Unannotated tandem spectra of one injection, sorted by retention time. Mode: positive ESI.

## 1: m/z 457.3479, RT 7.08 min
133.0843	204
152.9888	320
187.0956	232
197.7824	276
203.0967	331
218.0816	215
268.0709	215
284.1388	243
300.9953	254
301.1507	243
319.6849	254
343.1753	265
397.2664	243
457.3532	999

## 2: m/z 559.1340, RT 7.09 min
294.2722	517
302.1843	471
311.2890	425
337.0821	540
406.1380	460
452.2616	425
516.8436	482
533.3394	506
549.6182	391
550.3277	391
555.8651	391
557.3724	574
557.6309	551
559.1306	999

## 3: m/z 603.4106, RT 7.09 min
226.9434	327
282.9992	355
293.2455	532
303.1435	383
366.7853	364
445.1492	373
494.4849	448
496.3366	476
555.3491	439
558.4066	373
587.3828	345
587.6867	495
599.8987	373
603.4081	999

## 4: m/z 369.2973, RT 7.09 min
111.0427	416
118.9709	363
147.0675	288
162.1392	340
166.1246	280
200.1688	257
209.1142	242
237.1418	257
251.2609	318
293.0785	257
324.3366	288
359.1939	280
367.1971	439
369.2966	999

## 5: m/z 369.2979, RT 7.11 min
96.9819	355
143.0739	340
150.0928	326
157.1127	407
159.0947	385
181.0713	340
198.0933	340
205.8631	348
225.0913	326
226.1676	377
271.1757	392
324.3232	474
354.2358	333
369.2958	999

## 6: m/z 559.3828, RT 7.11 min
221.1136	246
225.0523	220
226.0748	200
241.9040	251
270.2424	200
391.3265	220
416.8126	205
439.0396	210
500.3445	225
514.3582	210
536.6957	292
556.3394	225
557.4416	307
559.3854	999

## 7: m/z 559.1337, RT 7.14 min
220.9236	694
227.0390	779
273.1815	779
302.0560	965
349.8883	728
356.0764	694
358.0627	813
375.7702	813
387.1714	762
399.8009	796
414.8516	762
441.3188	830
536.5933	915
557.3247	999

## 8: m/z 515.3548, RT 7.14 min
95.0840	105
149.1261	107
165.0947	96
191.0994	94
273.2276	92
323.1822	94
325.1703	90
331.7206	78
341.7605	98
365.1743	86
457.2098	102
469.3349	100
512.8102	82
515.3521	999

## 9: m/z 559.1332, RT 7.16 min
123.0935	504
140.9105	382
184.9722	391
209.0186	417
209.0445	330
240.8828	313
241.9094	478
332.8121	399
347.3533	356
448.7287	382
471.3565	347
490.9050	417
555.3943	391
559.1366	999

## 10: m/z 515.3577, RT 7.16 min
123.0979	830
130.9640	773
172.9864	999
174.1349	811
202.9061	830
219.9868	830
223.2103	735
223.9305	697
238.1567	962
243.9630	867
267.2398	962
427.3054	811
460.7182	867
470.2122	886

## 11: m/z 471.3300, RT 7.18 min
105.0700	179
145.1018	184
147.0817	204
149.9340	163
188.9373	167
235.1288	179
249.1447	171
363.8781	212
403.0464	171
409.1992	163
410.2386	163
465.7217	196
469.2615	171
471.3291	999

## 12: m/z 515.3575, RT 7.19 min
123.1156	443
158.9638	408
187.1006	443
202.9147	356
267.1456	417
277.2756	417
294.8625	426
299.0571	400
301.1535	400
305.0795	495
334.0224	391
451.3256	443
513.3946	521
515.3593	999

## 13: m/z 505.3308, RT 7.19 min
89.8594	358
128.9515	304
174.0956	317
182.8992	297
184.8965	283
186.8829	283
232.0595	324
240.1452	371
259.9244	277
301.1465	290
340.3209	277
379.1455	364
415.1876	277
505.3324	999

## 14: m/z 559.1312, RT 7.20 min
102.9954	368
134.9990	338
142.9380	368
144.0777	353
167.8837	376
184.9698	353
209.1139	346
233.1526	346
286.1078	383
301.0675	338
386.1148	421
400.2826	368
427.1064	466
559.1314	999

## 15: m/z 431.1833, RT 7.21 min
123.1180	462
152.0718	408
156.1684	387
158.9590	462
189.1647	451
212.1411	526
243.0641	462
252.1416	612
263.1370	440
311.2958	430
331.2133	419
391.3023	398
428.3042	709
429.3110	999

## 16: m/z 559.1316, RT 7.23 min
107.0912	218
117.1024	210
149.8999	229
151.0433	214
208.0300	299
225.0489	187
288.0079	202
350.3758	202
356.0690	225
386.9282	194
423.0434	190
453.7432	222
459.4420	198
559.1356	999

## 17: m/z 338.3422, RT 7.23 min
47.0237	866
91.0538	616
95.0839	633
113.0713	999
143.0735	583
156.1383	766
175.1239	616
183.0742	616
184.8938	633
197.1107	633
233.1493	833
249.1415	799
254.1648	566
269.2153	599

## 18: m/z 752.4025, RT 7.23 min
332.1445	270
676.4270	136
693.3531	288
694.3509	424
695.3391	315
696.3333	164
709.3751	907
709.7607	156
710.3803	999
711.3825	677
712.3843	345
749.5043	491
750.4602	164
750.5051	238

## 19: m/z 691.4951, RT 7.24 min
128.0581	271
182.0147	284
187.0924	259
189.1480	290
252.8813	284
301.1396	253
354.0513	333
357.2041	296
392.2946	284
438.7340	308
603.4123	290
689.2527	253
689.5103	395
691.4889	999

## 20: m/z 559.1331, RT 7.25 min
150.0485	182
158.9662	186
169.0200	202
174.0745	254
194.7954	186
200.0246	202
225.0563	317
227.0460	222
249.1446	222
283.0420	194
302.0578	198
304.9125	190
452.2053	198
559.1298	999

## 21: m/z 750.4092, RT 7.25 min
252.2360	104
253.0712	112
343.2333	125
493.3290	112
505.2296	129
655.2993	116
693.3430	313
694.3599	152
695.3433	188
709.3750	910
710.3791	493
711.3756	999
712.3756	231
745.1063	119

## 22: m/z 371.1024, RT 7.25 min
147.1214	418
198.1291	324
199.1305	367
213.1507	333
226.1100	333
231.1386	367
236.1984	333
252.9762	350
253.0933	341
278.9716	435
354.1373	478
368.4241	999
369.2297	376
369.4328	393

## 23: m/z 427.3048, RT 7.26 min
132.9508	577
147.0768	456
161.1190	405
162.0855	388
184.1178	465
189.0138	327
212.1436	327
268.1549	508
292.1992	413
305.0863	431
324.3285	431
373.2318	362
382.8866	379
427.3070	999

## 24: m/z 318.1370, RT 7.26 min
114.0127	412
115.0096	215
117.0721	208
122.0688	215
128.0783	222
133.1040	310
141.0216	999
142.0282	314
143.0221	510
144.0240	288
161.0912	547
178.1220	397
190.1703	208
203.0706	230

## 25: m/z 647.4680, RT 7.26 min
113.9980	119
115.0779	98
129.9864	88
148.0850	124
155.0558	124
159.0767	90
161.8424	109
317.1852	96
383.2333	90
420.2355	101
575.3933	101
603.4561	90
645.4905	140
647.4707	999

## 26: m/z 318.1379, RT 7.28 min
65.9253	322
114.0098	525
116.0047	329
133.1019	285
134.1044	266
141.0203	999
143.0201	576
144.0298	405
161.0952	474
177.1791	322
178.1211	297
197.0829	247
217.8608	329
316.2920	316

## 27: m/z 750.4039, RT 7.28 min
414.2516	79
617.4219	71
631.1370	74
673.4030	70
685.4361	113
693.3437	175
695.3611	113
709.3811	999
710.3774	253
711.3801	495
711.4482	103
712.3839	232
712.4645	69
718.1316	74

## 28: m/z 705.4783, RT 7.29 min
197.0829	212
199.0099	314
213.1451	261
332.3152	225
439.2076	314
487.3928	221
495.0993	203
495.2672	318
525.6215	208
553.3658	221
621.4045	195
647.7807	230
672.4529	225
705.4753	999

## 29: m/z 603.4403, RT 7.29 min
126.0950	100
186.1273	89
195.9028	100
232.8121	100
328.2027	93
359.2234	108
388.2881	96
405.1631	102
465.3312	89
517.3750	147
524.4677	87
527.9879	93
561.0095	93
603.4418	999

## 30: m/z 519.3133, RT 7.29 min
133.0611	258
134.0824	258
137.1092	247
162.0147	236
189.0249	242
192.1270	295
220.1789	236
250.9324	242
279.9334	236
361.2406	247
371.2618	242
482.2610	252
517.3470	354
519.3065	999

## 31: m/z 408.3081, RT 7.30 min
98.9240	253
126.8741	335
131.0828	329
138.9825	272
150.0927	285
179.1320	285
184.8563	278
196.8402	259
206.1172	348
206.1458	322
221.1737	272
250.1799	999
266.1678	303
286.1720	285

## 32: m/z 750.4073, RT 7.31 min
331.1369	137
353.0902	102
654.3303	108
680.3011	86
693.3387	354
694.3489	171
695.3526	152
696.3401	93
704.5171	84
709.3805	999
710.3881	611
711.3765	644
712.3741	391
747.1275	92

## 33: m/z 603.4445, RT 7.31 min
101.0575	681
107.9603	863
132.9855	742
205.1126	712
207.1289	651
211.1047	803
219.1792	681
379.1579	757
431.2051	878
517.3730	787
595.6989	727
601.0593	923
601.3979	742
603.4395	999

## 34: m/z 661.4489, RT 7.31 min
165.1332	170
210.0822	164
307.1013	146
307.1276	135
383.1354	264
384.1553	129
411.2478	129
422.9869	144
439.1964	313
440.2157	220
495.2650	501
496.2713	141
551.3229	343
661.4490	999

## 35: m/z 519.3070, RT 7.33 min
105.0723	233
122.9548	244
131.1148	304
139.1000	244
167.1730	266
243.1420	288
249.2805	277
356.0813	261
385.2126	266
393.1083	271
516.3478	304
516.3951	755
517.3845	711
519.3064	999

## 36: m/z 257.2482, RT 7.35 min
91.0559	483
129.0694	849
132.0051	601
133.1119	677
145.0806	591
149.1409	494
156.0845	483
171.1020	719
172.1006	494
184.0697	526
198.9822	548
212.1341	999
226.1615	526
241.1615	591

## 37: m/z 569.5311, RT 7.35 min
99.0607	432
131.0874	442
177.1051	538
212.1471	442
246.2322	432
246.8353	538
295.2769	490
313.2938	423
317.2554	624
435.9338	451
444.2594	509
551.5234	596
567.0372	451
569.5377	999

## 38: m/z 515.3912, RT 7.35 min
155.1653	77
189.9489	79
205.1925	81
239.2398	92
256.2321	90
269.0461	83
273.1880	79
306.1228	95
321.1491	77
341.6800	95
341.8014	79
400.8607	81
410.7678	77
515.3939	999

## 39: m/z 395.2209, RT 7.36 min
96.9587	999
100.9815	644
126.9908	910
130.9991	666
139.9980	533
142.9903	555
148.9951	544
155.0159	577
158.9140	588
160.9744	577
173.0132	855
176.9835	544
203.1449	644
312.3188	955

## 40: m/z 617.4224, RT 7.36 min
147.0917	185
163.0302	194
201.1725	240
222.0438	160
252.1513	202
325.3430	228
329.1667	177
393.6923	169
394.2374	169
443.1191	177
452.7908	211
528.2907	169
570.2646	223
617.4265	999

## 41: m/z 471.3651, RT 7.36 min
118.8645	97
121.1013	70
147.1134	78
159.8286	81
240.1272	75
250.0650	251
279.9073	86
289.2104	72
306.1211	140
307.1291	91
362.1885	612
363.1959	125
364.1409	87
471.3646	999

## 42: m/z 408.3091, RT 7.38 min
44.9133	348
127.8643	303
136.0717	322
137.1325	374
164.1038	548
178.1236	483
221.1753	322
232.1324	342
250.1714	999
251.0301	303
257.1627	297
264.1965	316
324.3200	290
369.1593	297

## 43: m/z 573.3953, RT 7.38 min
126.9793	156
127.1498	144
185.8857	138
204.8558	132
214.8571	147
226.1101	150
227.1019	135
261.1871	159
357.2607	135
364.8242	141
447.2925	156
571.5109	183
571.8806	156
573.3966	999

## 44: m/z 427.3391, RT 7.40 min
122.0976	182
125.0201	151
129.0737	192
140.9934	161
158.9589	148
172.0795	161
225.0968	195
293.8145	145
311.3272	141
326.3269	148
425.2039	141
425.2841	145
425.3147	148
427.3403	999

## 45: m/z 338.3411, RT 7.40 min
93.0686	545
105.0741	565
106.0660	605
151.0964	363
161.1066	383
162.1263	383
172.1213	424
175.0503	404
180.1775	474
190.1266	484
198.1350	434
252.1320	999
268.2041	474
277.1300	353

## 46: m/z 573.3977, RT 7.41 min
123.1113	869
183.0959	956
193.0026	847
241.1458	804
259.1295	869
387.3280	999
420.8810	912
489.2887	847
510.1768	869
520.7824	912
532.8699	825
542.9514	825
554.8699	956
568.5066	977

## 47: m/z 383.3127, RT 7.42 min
130.9962	432
136.1184	432
153.0060	490
176.9913	442
184.8969	423
210.0217	442
219.0879	567
230.1175	423
230.1598	384
280.2202	423
284.7798	355
291.7986	432
379.4563	375
383.3086	999

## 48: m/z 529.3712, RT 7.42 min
130.9461	113
149.1311	108
166.0655	102
174.9873	130
182.8888	130
203.1014	161
219.1763	102
325.8313	161
330.1422	105
357.1446	125
362.2026	147
483.3331	102
509.8447	125
529.3701	999

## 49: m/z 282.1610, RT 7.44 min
107.0508	473
120.0543	902
123.0794	333
129.0725	269
135.0764	344
154.0632	530
168.0797	304
181.0817	322
183.0695	820
192.8775	376
196.0703	286
226.0995	999
227.1066	387
282.1588	422

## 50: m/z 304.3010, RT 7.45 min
91.0558	999
135.1124	440
142.1396	526
157.0875	526
211.1768	569
212.2382	666
218.0872	505
231.1663	526
246.1843	924
287.2001	440
287.8037	473
288.8379	462
302.2493	774
304.3029	817

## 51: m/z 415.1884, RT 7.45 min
70.0890	648
111.0425	626
116.0586	560
163.0679	483
172.1180	999
199.0185	483
200.0700	483
202.1078	483
212.1092	494
277.0771	494
285.1525	582
321.0453	494
354.0844	702
371.1547	911

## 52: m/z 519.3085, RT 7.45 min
135.0800	333
184.1127	333
243.1430	410
299.0575	325
325.1847	372
436.0372	395
463.2344	356
464.2512	434
481.2480	558
482.2526	736
488.8046	395
504.2467	333
517.3720	999
519.3107	534

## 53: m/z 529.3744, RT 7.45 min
178.0732	634
184.8886	500
203.2468	548
258.7932	744
263.0434	694
297.8506	475
307.8638	646
369.2170	488
414.3369	500
430.2505	536
454.7023	500
508.4970	475
525.9048	634
529.3691	999

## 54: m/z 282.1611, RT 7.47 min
105.0441	327
105.0719	333
107.0512	297
120.0581	488
154.0566	309
155.0701	303
183.0721	452
184.1149	583
190.8747	315
194.0965	434
210.1267	434
241.1491	327
243.0661	297
282.1615	999

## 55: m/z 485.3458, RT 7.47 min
130.8505	220
184.8915	175
190.9208	220
203.8518	216
229.1765	207
233.1589	279
278.9823	194
309.1295	185
347.2504	185
350.1456	198
437.1881	189
461.2408	189
482.8302	220
485.3416	999

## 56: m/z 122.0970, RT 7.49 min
92.0463	262
106.0646	442
107.0724	999
107.1163	139
120.0786	131
122.1001	729

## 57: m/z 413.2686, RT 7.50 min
147.1160	808
184.1105	723
184.8972	872
194.1024	850
201.1107	935
228.2709	999
233.2110	850
254.0484	765
287.2038	744
293.0858	957
297.2746	893
304.1814	744
342.0522	893
411.3051	957

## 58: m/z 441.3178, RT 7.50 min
142.9432	213
210.1173	192
221.9997	192
238.8279	278
239.1140	230
251.8516	218
260.2432	209
264.0522	205
280.8075	196
281.1445	196
299.2098	192
341.2392	239
353.1881	218
441.3138	999

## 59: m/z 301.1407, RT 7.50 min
113.0633	576
125.9323	619
127.8717	445
154.0692	423
157.0181	565
174.1304	521
185.1246	510
200.0255	445
216.1434	445
230.1590	815
243.7310	456
258.1980	630
270.1282	456
287.2161	999

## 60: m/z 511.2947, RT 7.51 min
111.0407	187
167.0367	176
185.1164	176
186.9760	220
198.2251	206
208.1513	184
229.1573	558
242.1953	195
275.1173	206
307.1874	191
318.7917	209
347.2434	206
483.2989	180
511.2966	999

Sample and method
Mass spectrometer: maXis
Extract: methanol
Dose: 10 µM
Run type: standard
Study: NIH Pharmacologically Active Library
MassIVE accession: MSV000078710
